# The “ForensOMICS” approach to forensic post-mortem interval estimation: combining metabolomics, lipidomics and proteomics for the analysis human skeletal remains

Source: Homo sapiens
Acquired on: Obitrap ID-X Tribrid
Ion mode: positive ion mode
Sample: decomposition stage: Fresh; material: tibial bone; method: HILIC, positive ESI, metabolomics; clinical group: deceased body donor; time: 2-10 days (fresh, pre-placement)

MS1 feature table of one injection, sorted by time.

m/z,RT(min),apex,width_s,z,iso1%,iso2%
194.0895,8.93,1.0e5,4,-,-,-
281.1576,8.93,9.7e4,3,-,-,-
370.2195,8.93,9.4e4,3,-,-,-
261.1301,8.93,9.4e4,8,-,-,-
485.2823,8.93,8.7e4,3,-,-,-
238.1155,8.93,8.7e4,3,-,-,-
481.2608,8.93,8.3e4,8,-,-,-
449.2111,8.93,7.4e4,4,-,-,-
569.3125,8.93,7.0e4,7,-,-,-
287.1817,8.94,3.3e5,4,1,14,-
477.2421,8.94,2.7e5,4,1,23,-
205.0690,8.94,2.5e5,3,-,-,-
167.0786,8.94,2.3e5,6,-,-,-
226.1656,8.94,1.2e5,4,-,-,-
420.1848,8.94,1.2e5,3,-,-,-
376.1952,8.94,1.0e5,3,-,-,-
140.0677,8.94,9.5e4,6,-,-,-
289.1261,8.94,6.3e4,4,-,-,-
975.3118,8.95,3.2e5,4,2,78,-
173.4627,8.95,2.0e5,3,-,-,-
737.3567,8.95,1.2e5,5,-,-,-
668.8679,8.95,9.5e4,4,-,-,-
941.3182,8.96,3.0e5,6,1,11,-
873.3305,8.96,2.7e5,5,1,15,-
489.2058,8.96,2.7e5,4,1,24,-
839.3372,8.96,2.5e5,5,2,123,-
518.2685,8.96,2.5e5,5,1,25,-
907.3243,8.96,2.4e5,6,2,144,-
805.3438,8.96,1.9e5,4,2,56,-
173.4592,8.96,1.8e5,2,-,-,-
771.3501,8.96,1.5e5,6,1,27,-
447.2318,8.96,1.4e5,4,-,-,-
437.2349,8.96,1.3e5,10,-,-,-
525.2867,8.96,1.1e5,6,-,-,-
297.1524,8.96,8.3e4,5,-,-,-
212.0999,8.96,8.0e4,3,-,-,-
229.1286,8.96,8.0e4,3,-,-,-
173.0779,8.96,7.1e4,7,-,-,-
394.2055,8.96,7.1e4,3,-,-,-
482.1670,8.96,7.1e4,4,-,-,-
517.2727,8.96,6.6e4,3,-,-,-
334.1476,8.96,6.5e4,3,-,-,-
357.1528,8.97,2.8e5,3,1,17,-
324.1633,8.97,1.9e5,4,1,20,-
489.2422,8.97,1.9e5,4,1,36,-
323.1680,8.97,1.2e5,4,-,-,-
396.2349,8.97,1.1e5,4,-,-,-
364.1948,8.97,9.0e4,4,-,-,-
688.3008,8.97,6.8e4,4,1,63,-
380.1901,8.98,1.4e5,4,1,18,-
161.1028,8.98,7.5e4,4,-,-,-
253.1263,8.99,3.8e5,3,-,-,-
265.1263,8.99,2.2e5,3,1,12,-
188.1388,9.00,1.4e5,3,-,-,-
272.1709,9.00,7.2e4,4,-,-,-
313.1973,9.02,3.2e5,5,1,13,-
173.4602,9.02,1.4e5,2,-,-,-
162.0496,9.03,2.1e5,4,-,-,-
298.0240,9.03,1.9e5,3,-,-,-
501.9862,9.03,1.1e5,4,-,-,-
621.8399,9.03,1.0e5,4,-,-,-
608.8751,9.03,8.4e4,4,-,-,-
556.8581,9.03,8.0e4,5,-,-,-
569.9730,9.03,7.2e4,4,-,-,-
272.1596,9.04,1.1e5,5,-,-,-
420.8842,9.04,9.4e4,6,-,-,-
269.1712,9.04,8.4e4,5,-,-,-
328.1967,9.04,7.9e4,11,-,-,-
440.2494,9.04,7.1e4,6,-,-,-
463.1904,9.06,1.6e5,5,-,-,-
287.1817,9.06,1.4e5,5,-,-,-
299.2182,9.06,1.1e5,5,-,-,-
158.0919,9.06,9.8e4,3,-,-,-
352.9774,9.07,8.4e4,5,-,-,-
441.2084,9.07,7.6e4,4,-,-,-
130.1586,9.09,4.1e5,9,-,-,-
451.2270,9.09,3.8e5,4,1,19,-
301.1862,9.09,2.5e5,5,-,-,-
309.1525,9.09,2.1e5,5,-,-,-
333.1525,9.09,1.7e5,4,-,-,-
589.3057,9.09,1.5e5,6,1,32,-
173.4600,9.09,1.4e5,5,-,-,-
338.1791,9.09,1.4e5,7,-,-,-
363.1996,9.09,1.3e5,4,-,-,-
414.2337,9.09,1.2e5,5,-,-,-
429.2448,9.09,1.2e5,5,-,-,-
734.0178,9.09,1.1e5,5,-,-,-
314.1337,9.09,9.8e4,9,-,-,-
141.0766,9.09,9.6e4,6,-,-,-
665.4174,9.09,9.1e4,8,-,-,-
286.1753,9.09,9.0e4,5,-,-,-
369.2242,9.09,9.0e4,3,-,-,-
616.4565,9.09,8.6e4,7,-,-,-
808.3935,9.09,8.3e4,5,-,-,-
517.2731,9.09,8.2e4,4,-,-,-
341.2178,9.09,8.0e4,4,-,-,-
179.0843,9.09,7.7e4,3,-,-,-
333.2024,9.09,7.6e4,7,-,-,-
599.3783,9.09,7.1e4,3,-,-,-
523.3344,9.09,6.7e4,3,-,-,-
992.7422,9.09,6.4e4,6,1,38,-
371.2282,9.11,8.0e4,7,-,-,-
830.3746,9.12,1.4e5,5,1,58,-
563.2904,9.12,7.8e4,5,-,-,-
409.2171,9.12,6.3e4,6,-,-,-
117.1381,9.13,3.7e5,5,-,-,-
324.1632,9.13,2.8e5,2,-,-,-
421.2165,9.13,2.8e5,5,1,13,-
296.0084,9.13,2.3e5,5,-,-,-
239.1106,9.13,2.1e5,3,-,-,-
518.2683,9.13,2.1e5,5,1,14,-
748.0332,9.13,2.0e5,4,-,-,-
139.1225,9.13,1.5e5,4,-,-,-
645.9654,9.13,1.4e5,3,-,-,-
398.2390,9.13,1.4e5,7,-,-,-
350.9617,9.13,1.4e5,5,-,-,-
228.0212,9.13,1.4e5,4,-,-,-
365.0665,9.13,1.1e5,4,-,-,-
297.0788,9.13,1.1e5,2,-,-,-
548.3921,9.13,1.1e5,3,-,-,-
399.2345,9.13,1.0e5,8,-,-,-
342.2125,9.13,1.0e5,5,-,-,-
214.2522,9.13,9.7e4,3,-,-,-
461.2107,9.13,9.6e4,4,-,-,-
289.9915,9.13,9.6e4,5,-,-,-
348.1636,9.13,9.6e4,2,-,-,-
224.1109,9.13,9.5e4,3,-,-,-
167.0784,9.13,9.1e4,2,-,-,-
433.0536,9.13,8.8e4,3,-,-,-
770.5472,9.13,8.7e4,5,-,-,-
384.2235,9.13,8.6e4,6,-,-,-
203.1266,9.13,8.3e4,3,-,-,-
513.3854,9.13,8.2e4,7,-,-,-
240.1798,9.13,8.0e4,3,-,-,-
499.9706,9.13,8.0e4,5,-,-,-
577.3656,9.13,8.0e4,6,-,-,-
259.1755,9.13,7.9e4,7,-,-,-
339.1423,9.13,7.9e4,2,-,-,-
372.1639,9.13,7.8e4,3,-,-,-
288.2024,9.13,7.3e4,2,-,-,-
138.0521,9.13,7.3e4,4,-,-,-
113.1069,9.13,7.1e4,4,-,-,-
588.3106,9.13,7.0e4,4,-,-,-
208.1050,9.13,6.9e4,5,-,-,-
575.2907,9.13,6.7e4,5,-,-,-
196.1255,9.13,6.6e4,3,-,-,-
661.2891,9.13,6.5e4,5,-,-,-
387.2346,9.13,6.3e4,5,-,-,-
281.1575,9.14,1.6e5,5,-,-,-
173.4627,9.14,1.2e5,2,-,-,-
352.0320,9.14,9.7e4,4,-,-,-
260.9921,9.14,9.5e4,4,-,-,-
200.1387,9.14,8.4e4,4,-,-,-
406.2056,9.14,7.0e4,5,-,-,-
591.2480,9.14,6.4e4,3,-,-,-
492.2531,9.15,2.7e5,5,1,29,-
491.2578,9.15,1.1e5,6,-,-,-
536.2786,9.15,9.1e4,5,-,-,-
435.2318,9.15,7.9e4,5,-,-,-
434.1239,9.15,7.8e4,3,-,-,-
470.2713,9.15,7.8e4,4,-,-,-
293.1575,9.16,2.5e5,6,-,-,-
279.1330,9.16,2.1e5,7,1,23,-
420.2209,9.16,1.4e5,7,-,-,-
364.1946,9.16,1.1e5,5,-,-,-
116.0653,9.16,1.0e5,5,-,-,-
465.2424,9.16,8.9e4,8,-,-,-
182.0893,9.17,4.0e5,6,-,-,-
271.1755,9.17,2.5e5,5,-,-,-
370.2080,9.17,2.1e5,5,-,-,-
336.1632,9.17,1.4e5,6,-,-,-
160.1075,9.17,1.3e5,4,-,-,-
281.1000,9.17,9.6e4,4,-,-,-
759.3372,9.17,9.3e4,3,1,38,-
143.0810,9.17,6.7e4,7,-,-,-
142.0970,9.17,6.4e4,4,-,-,-
426.1975,9.18,2.4e5,5,1,20,-
380.1899,9.18,1.5e5,6,1,16,-
520.2837,9.19,1.1e5,4,-,-,-
504.2528,9.21,2.4e5,3,1,19,-
117.1381,9.21,2.3e5,5,-,-,-
369.2127,9.21,2.1e5,5,-,-,-
188.1387,9.21,1.9e5,3,-,-,-
520.3313,9.21,1.9e5,210,-,-,-
335.1680,9.21,1.8e5,5,-,-,-
343.1968,9.21,1.7e5,7,1,21,-
623.4503,9.21,1.5e5,3,-,-,-
422.1638,9.21,1.2e5,5,-,-,-
418.2053,9.21,1.1e5,2,-,-,-
169.1693,9.21,1.1e5,5,-,-,-
523.3339,9.21,9.8e4,3,-,-,-
712.3966,9.21,9.5e4,3,1,27,-
391.1963,9.21,9.3e4,4,-,-,-
210.1206,9.21,8.9e4,3,-,-,-
755.5286,9.21,8.7e4,14,2,85,-
167.1537,9.21,8.6e4,16,-,-,-
313.1859,9.21,8.4e4,5,-,-,-
748.5344,9.21,8.3e4,10,-,-,-
130.0858,9.21,8.0e4,5,-,-,-
257.1712,9.21,7.9e4,6,-,-,-
655.3076,9.21,7.9e4,3,-,-,-
291.1417,9.21,7.5e4,6,-,-,-
450.1947,9.21,6.8e4,2,-,-,-
365.1790,9.21,6.4e4,4,-,-,-
400.1819,9.21,6.3e4,3,-,-,-
182.0805,9.22,2.1e5,4,-,-,-
212.9909,9.22,8.3e4,3,-,-,-
165.0540,9.22,8.2e4,5,-,-,-
372.2234,9.22,7.2e4,6,-,-,-
226.0443,9.23,1.3e5,5,-,-,-
324.1632,9.25,2.0e5,5,-,-,-
242.1491,9.26,4.1e5,5,1,15,-
264.1310,9.26,2.0e5,5,-,-,-
433.2162,9.26,1.6e5,5,1,21,-
300.2014,9.26,1.3e5,6,-,-,-
314.1812,9.26,1.1e5,3,-,-,-
400.2184,9.26,1.1e5,5,1,17,-
216.1700,9.26,8.0e4,3,-,-,-
523.0000,9.26,7.7e4,2,-,-,-
302.1813,9.26,7.6e4,4,-,-,-
835.5839,9.26,7.0e4,14,-,-,-
362.1792,9.29,3.3e5,5,1,17,-
340.1972,9.29,2.8e5,5,1,15,-
240.0987,9.29,9.2e4,4,-,-,-
555.3225,9.29,7.8e4,6,-,-,-
174.1231,9.29,7.1e4,5,-,-,-
370.2191,9.29,6.7e4,5,-,-,-
196.1050,9.30,2.0e5,5,1,9,-
245.1487,9.34,4.0e5,5,1,9,-
497.2706,9.34,1.8e5,5,-,-,-
125.9858,9.34,1.3e5,33,-,-,-
645.4637,9.34,1.3e5,20,-,-,-
463.2270,9.34,1.3e5,5,1,27,-
770.0460,9.34,1.3e5,17,-,-,-
213.1226,9.34,1.1e5,5,-,-,-
689.9913,9.34,1.0e5,12,-,-,-
638.4695,9.34,8.8e4,10,-,-,-
411.2342,9.34,8.6e4,4,-,-,-
601.9395,9.34,8.5e4,12,-,-,-
111.0912,9.34,7.9e4,62,-,-,-
523.2494,9.34,7.6e4,4,1,28,-
306.8932,9.34,7.0e4,11,-,-,-
395.2007,9.34,6.2e4,2,-,-,-
659.4796,9.35,2.5e5,104,2,66,-
126.0544,9.36,2.1e5,2,-,-,-
143.0810,9.36,1.2e5,8,-,-,-
813.5705,9.36,1.2e5,4,1,26,-
513.2286,9.36,9.0e4,3,-,-,-
524.2921,9.36,8.9e4,5,-,-,-
726.5218,9.36,8.7e4,5,-,-,-
214.1291,9.37,3.8e5,5,1,10,16
349.8912,9.37,7.4e4,10,-,-,-
243.1443,9.38,3.2e5,5,1,9,-
129.1018,9.38,1.6e5,7,-,-,-
281.9036,9.38,1.2e5,13,-,-,-
442.1922,9.40,2.2e5,4,1,21,-
238.1154,9.40,1.3e5,6,-,-,-
329.1809,9.40,1.0e5,5,-,-,-
272.1708,9.40,9.0e4,5,-,-,-
301.2336,9.43,3.3e5,6,1,13,-
335.2179,9.43,1.9e5,5,1,16,-
118.0858,9.44,3.9e5,5,-,-,-
130.1585,9.44,3.6e5,5,-,-,-
305.9597,9.44,2.6e5,5,-,-,-
172.1075,9.44,2.6e5,4,-,-,-
174.1231,9.44,2.4e5,4,-,-,-
356.2033,9.44,2.1e5,6,-,-,-
228.1335,9.44,2.1e5,5,-,-,-
291.1418,9.44,1.8e5,4,-,-,-
350.1791,9.44,1.8e5,3,-,-,-
173.4594,9.44,1.1e5,3,-,-,-
269.1599,9.44,1.1e5,7,-,-,-
127.0861,9.44,1.0e5,6,-,-,-
384.9693,9.44,9.3e4,4,-,-,-
155.0810,9.44,9.2e4,5,-,-,-
244.2124,9.44,9.0e4,5,-,-,-
643.4039,9.44,8.9e4,8,-,-,-
373.9476,9.44,8.4e4,5,-,-,-
575.2895,9.44,7.9e4,10,-,-,-
196.1050,9.44,7.0e4,4,-,-,-
498.2755,9.44,6.8e4,9,1,35,-
414.2337,9.44,6.7e4,4,-,-,-
267.1419,9.45,1.7e5,4,-,-,-
148.0034,9.45,1.5e5,4,-,-,-
316.9814,9.45,1.5e5,3,-,-,-
539.2444,9.45,1.3e5,6,1,38,-
400.2183,9.45,9.7e4,5,-,-,-
245.1600,9.45,9.6e4,4,-,-,-
463.2275,9.45,9.3e4,5,-,-,-
452.9564,9.45,6.3e4,4,-,-,-
366.1744,9.47,1.3e5,4,-,-,-
237.9725,9.47,1.1e5,5,-,-,-
242.1491,9.47,1.1e5,4,-,-,-
522.2633,9.47,1.0e5,5,-,-,-
441.9345,9.47,8.1e4,5,-,-,-
427.2400,9.47,7.1e4,5,-,-,-
509.9214,9.48,8.5e4,5,-,-,-
471.2550,9.48,6.7e4,5,-,-,-
272.1596,9.49,1.6e5,5,-,-,-
505.2006,9.49,7.6e4,5,-,-,-
405.1850,9.49,6.5e4,4,-,-,-
313.1861,9.50,1.0e5,5,-,-,-
371.2397,9.50,9.4e4,4,-,-,-
246.1440,9.50,8.8e4,4,-,-,-
483.2188,9.50,8.8e4,4,1,23,-
394.2077,9.50,8.0e4,8,-,-,-
335.1680,9.51,2.7e5,5,-,-,-
336.1632,9.52,4.1e5,5,1,14,-
430.9129,9.52,2.7e5,11,1,7,-
126.0545,9.52,2.7e5,11,-,-,-
158.9636,9.52,2.7e5,14,-,-,-
173.4618,9.52,1.9e5,2,-,-,-
314.1813,9.52,1.4e5,5,-,-,-
216.9220,9.52,1.2e5,17,-,-,-
175.1071,9.52,8.9e4,4,-,-,-
702.8613,9.52,8.0e4,6,-,-,-
424.8962,9.52,6.6e4,18,-,-,-
420.8844,9.52,6.4e4,13,-,-,-
634.8743,9.52,6.3e4,10,-,-,-
143.0810,9.54,8.4e4,4,-,-,-
358.2077,9.55,7.9e4,4,-,-,-
236.1485,9.56,1.7e5,4,-,-,-
380.1902,9.56,1.1e5,5,-,-,-
309.1525,9.56,7.2e4,5,-,-,-
489.2422,9.56,6.7e4,12,-,-,-
498.9001,9.57,1.9e5,11,-,-,-
362.9257,9.57,1.9e5,13,-,-,-
566.8869,9.57,1.3e5,11,-,-,-
173.4599,9.57,8.5e4,6,-,-,-
504.2533,9.57,6.5e4,4,-,-,-
294.9380,9.60,9.6e4,19,-,-,-
571.9289,9.62,1.1e5,19,-,-,-
243.1444,9.63,2.4e5,5,1,9,-
186.1343,9.63,1.2e5,4,-,-,-
281.1001,9.63,1.1e5,4,-,-,-
301.1974,9.63,9.6e4,4,-,-,-
115.0862,9.63,6.5e4,5,-,-,-
230.1968,9.63,6.5e4,5,-,-,-
168.0738,9.64,2.4e5,6,-,-,-
490.2373,9.64,1.0e5,4,1,31,-
279.1419,9.64,7.9e4,5,-,-,-
385.2190,9.64,7.1e4,5,-,-,-
419.2008,9.66,2.1e5,5,1,17,-
397.2187,9.66,1.6e5,4,1,21,24
726.0203,9.66,1.4e5,13,-,-,-
286.1865,9.66,6.8e4,5,-,-,-
468.2555,9.66,6.4e4,5,-,-,-
130.1586,9.67,3.7e5,17,-,-,-
399.2346,9.67,1.2e5,6,-,-,-
651.3078,9.67,1.1e5,4,1,33,-
455.2605,9.67,9.6e4,6,-,-,-
244.2124,9.67,9.5e4,5,-,-,-
477.2424,9.67,9.3e4,5,-,-,-
421.2164,9.67,8.3e4,5,-,-,-
186.1231,9.67,9.0e4,4,-,-,-
330.1874,9.70,1.2e5,5,-,-,-
355.1969,9.70,1.1e5,5,-,-,-
126.0545,9.71,3.4e5,12,-,-,-
356.1923,9.71,3.3e5,3,1,18,-
182.0894,9.71,2.9e5,4,1,6,-
378.1745,9.71,2.8e5,4,1,16,-
259.1505,9.71,2.7e5,5,-,-,-
223.1911,9.71,2.6e5,3,1,12,-
112.0991,9.71,1.6e5,3,-,-,-
328.1968,9.71,1.5e5,6,-,-,-
253.1264,9.71,1.3e5,5,-,-,-
322.1477,9.71,1.1e5,3,-,-,-
377.1792,9.71,1.0e5,5,-,-,-
478.2377,9.71,9.5e4,2,-,-,-
904.6909,9.71,6.8e4,3,-,-,-
526.2968,9.71,6.6e4,5,1,35,-
310.1476,9.74,7.1e4,5,-,-,-
396.2235,9.75,3.0e5,6,1,18,-
104.0702,9.75,8.3e4,3,-,-,-
561.2740,9.75,7.5e4,6,1,39,-
239.1107,9.76,2.3e5,5,1,9,-
407.2007,9.76,1.9e5,5,1,17,-
350.1793,9.76,1.4e5,8,1,22,-
366.1745,9.76,1.4e5,7,-,-,-
418.2055,9.76,1.2e5,6,-,-,-
336.1632,9.76,1.2e5,5,-,-,-
154.0582,9.79,1.7e5,4,-,-,-
176.0401,9.80,2.6e5,4,-,-,-
136.0477,9.80,1.8e5,4,-,-,-
312.0145,9.80,1.4e5,5,-,-,-
534.2632,9.80,9.2e4,5,-,-,-
490.2374,9.81,3.9e5,3,1,21,-
188.1024,9.81,2.9e5,5,1,7,-
468.2558,9.81,1.0e5,6,1,24,-
464.2220,9.81,8.7e4,4,-,-,-
244.1285,9.82,1.8e5,5,1,10,-
295.1368,9.83,8.8e4,6,-,-,-
322.1477,9.84,3.2e5,4,1,14,-
341.1813,9.84,1.7e5,6,-,-,-
300.1658,9.84,2.1e5,4,1,12,-
118.0858,9.85,2.8e5,5,-,-,-
126.1021,9.85,1.2e5,6,-,-,-
315.1654,9.85,6.8e4,5,-,-,-
489.2422,9.88,2.3e5,4,-,-,-
467.2602,9.88,1.6e5,5,-,-,-
